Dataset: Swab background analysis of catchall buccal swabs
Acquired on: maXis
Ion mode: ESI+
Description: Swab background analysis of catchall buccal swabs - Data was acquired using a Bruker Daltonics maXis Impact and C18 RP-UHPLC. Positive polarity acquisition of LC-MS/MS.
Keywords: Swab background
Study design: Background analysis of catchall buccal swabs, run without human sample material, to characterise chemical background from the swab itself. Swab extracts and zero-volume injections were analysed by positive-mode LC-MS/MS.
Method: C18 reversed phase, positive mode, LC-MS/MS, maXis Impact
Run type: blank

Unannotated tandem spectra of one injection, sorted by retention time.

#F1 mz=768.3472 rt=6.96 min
111.044 [14]
155.071 [100]
156.075 [9]
173.081 [19]
217.108 [25]
261.134 [8]
433.206 [11]
552.246 [11]
766.347 [22]
768.349 [14]

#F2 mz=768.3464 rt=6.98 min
111.044 [18]
155.071 [100]
156.072 [12]
173.081 [23]
217.107 [29]
261.134 [12]
389.178 [18]
444.192 [10]
766.346 [35]
768.344 [16]

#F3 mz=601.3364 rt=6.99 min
103.078 [29]
123.089 [64]
149.070 [34]
167.083 [50]
217.110 [30]
271.145 [32]
323.118 [26]
327.206 [27]
341.305 [100]
475.273 [29]

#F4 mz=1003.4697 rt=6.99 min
111.042 [9]
155.070 [17]
173.079 [18]
217.104 [15]
261.134 [14]
403.198 [9]
519.233 [9]
779.337 [9]
883.881 [7]
1003.472 [100]

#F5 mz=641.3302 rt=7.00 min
349.189 [5]
375.167 [6]
497.252 [39]
498.254 [12]
523.231 [5]
541.241 [42]
542.242 [16]
543.245 [6]
639.405 [13]
641.330 [100]

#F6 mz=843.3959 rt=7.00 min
111.044 [2]
155.070 [2]
173.083 [2]
193.090 [2]
217.109 [3]
433.212 [2]
525.251 [1]
840.839 [2]
841.871 [2]
843.398 [100]

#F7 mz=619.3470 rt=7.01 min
123.090 [53]
149.071 [38]
167.082 [44]
271.145 [46]
393.970 [21]
475.269 [31]
477.989 [34]
519.260 [18]
540.006 [100]
558.017 [34]

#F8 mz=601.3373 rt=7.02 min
99.042 [21]
123.092 [39]
149.070 [27]
155.070 [27]
167.083 [22]
173.082 [37]
208.102 [30]
217.107 [20]
271.143 [19]
341.303 [100]

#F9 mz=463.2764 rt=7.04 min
86.063 [28]
89.061 [27]
123.095 [26]
124.101 [25]
199.094 [25]
272.146 [34]
295.145 [26]
302.292 [24]
451.236 [30]
463.277 [100]

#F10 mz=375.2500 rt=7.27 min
114.971 [6]
121.085 [5]
121.100 [5]
149.073 [6]
174.003 [5]
213.981 [5]
252.030 [5]
330.998 [6]
359.268 [11]
375.250 [100]

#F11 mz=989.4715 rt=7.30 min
111.044 [5]
155.070 [29]
193.098 [6]
217.108 [10]
649.303 [5]
845.392 [5]
984.943 [6]
985.446 [5]
987.444 [8]
989.469 [100]

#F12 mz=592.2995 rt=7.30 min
103.075 [100]
121.067 [29]
123.091 [35]
133.084 [58]
147.049 [74]
147.082 [26]
155.072 [35]
283.028 [27]
285.011 [55]
297.044 [86]

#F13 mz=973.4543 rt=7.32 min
155.071 [100]
173.081 [31]
217.108 [50]
261.133 [14]
316.153 [9]
389.180 [33]
424.201 [10]
433.207 [33]
605.279 [15]
649.305 [13]

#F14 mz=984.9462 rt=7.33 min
111.044 [10]
155.071 [100]
156.074 [12]
173.081 [22]
217.108 [26]
261.134 [8]
389.179 [12]
433.206 [15]
768.342 [11]
984.946 [28]

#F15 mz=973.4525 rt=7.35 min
111.045 [10]
155.071 [100]
156.074 [12]
173.081 [32]
217.107 [55]
261.133 [17]
389.179 [30]
433.206 [36]
605.279 [20]
649.304 [15]

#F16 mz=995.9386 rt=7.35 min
155.070 [27]
173.080 [9]
217.107 [9]
433.208 [8]
984.444 [10]
984.956 [10]
985.446 [7]
992.925 [8]
993.440 [6]
995.939 [100]

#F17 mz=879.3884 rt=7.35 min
155.070 [33]
173.082 [8]
217.108 [9]
868.400 [8]
869.388 [8]
875.520 [29]
876.520 [27]
876.885 [10]
877.527 [13]
879.388 [100]

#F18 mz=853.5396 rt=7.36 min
133.086 [27]
155.070 [38]
165.091 [13]
173.081 [32]
177.113 [17]
193.097 [90]
217.108 [12]
247.206 [31]
291.231 [28]
853.539 [100]

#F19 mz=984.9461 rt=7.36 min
111.043 [15]
155.069 [100]
173.081 [38]
217.107 [27]
389.177 [19]
401.186 [13]
433.209 [13]
768.342 [14]
981.564 [19]
984.947 [28]

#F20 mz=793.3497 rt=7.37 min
111.042 [1]
155.072 [3]
217.107 [1]
349.188 [2]
393.178 [19]
394.182 [5]
395.183 [1]
423.162 [19]
424.164 [5]
793.350 [100]

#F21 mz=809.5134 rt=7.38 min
121.064 [10]
133.087 [27]
149.072 [10]
155.071 [15]
175.088 [10]
177.112 [16]
193.098 [75]
247.206 [25]
291.231 [27]
809.514 [100]

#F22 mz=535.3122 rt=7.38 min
103.078 [8]
123.093 [6]
266.994 [8]
283.030 [7]
285.011 [9]
391.233 [32]
435.223 [98]
436.226 [36]
437.229 [9]
535.311 [100]

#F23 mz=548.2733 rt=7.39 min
103.075 [48]
147.047 [49]
147.096 [54]
247.207 [45]
268.976 [43]
285.009 [99]
286.008 [63]
297.047 [100]
298.049 [50]
301.038 [43]

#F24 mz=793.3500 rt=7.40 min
103.075 [2]
111.045 [4]
155.071 [3]
173.082 [3]
393.178 [21]
394.180 [5]
423.162 [21]
424.166 [4]
790.375 [2]
793.351 [100]

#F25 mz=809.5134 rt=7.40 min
121.065 [13]
133.086 [35]
155.071 [14]
165.090 [16]
175.089 [17]
177.113 [14]
193.097 [100]
247.206 [30]
291.232 [36]
809.512 [74]

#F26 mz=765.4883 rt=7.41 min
133.086 [24]
147.081 [13]
149.071 [8]
165.092 [12]
177.113 [14]
193.097 [100]
247.205 [26]
291.232 [40]
617.423 [9]
765.488 [58]

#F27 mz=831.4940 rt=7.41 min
104.083 [6]
111.045 [6]
155.070 [8]
187.099 [5]
217.109 [8]
397.211 [5]
535.320 [5]
693.327 [4]
829.867 [6]
831.490 [100]

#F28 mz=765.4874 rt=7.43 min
89.059 [13]
133.086 [42]
165.092 [19]
175.089 [12]
177.112 [14]
193.098 [100]
194.103 [15]
247.204 [29]
291.230 [36]
765.487 [65]

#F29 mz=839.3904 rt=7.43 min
103.074 [3]
155.072 [2]
173.080 [2]
217.107 [2]
297.133 [1]
366.173 [2]
393.179 [2]
836.373 [2]
837.876 [2]
839.390 [100]

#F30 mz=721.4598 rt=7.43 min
121.065 [16]
133.087 [35]
155.071 [16]
193.097 [100]
194.100 [17]
209.118 [14]
247.206 [26]
291.231 [60]
573.398 [13]
721.462 [47]
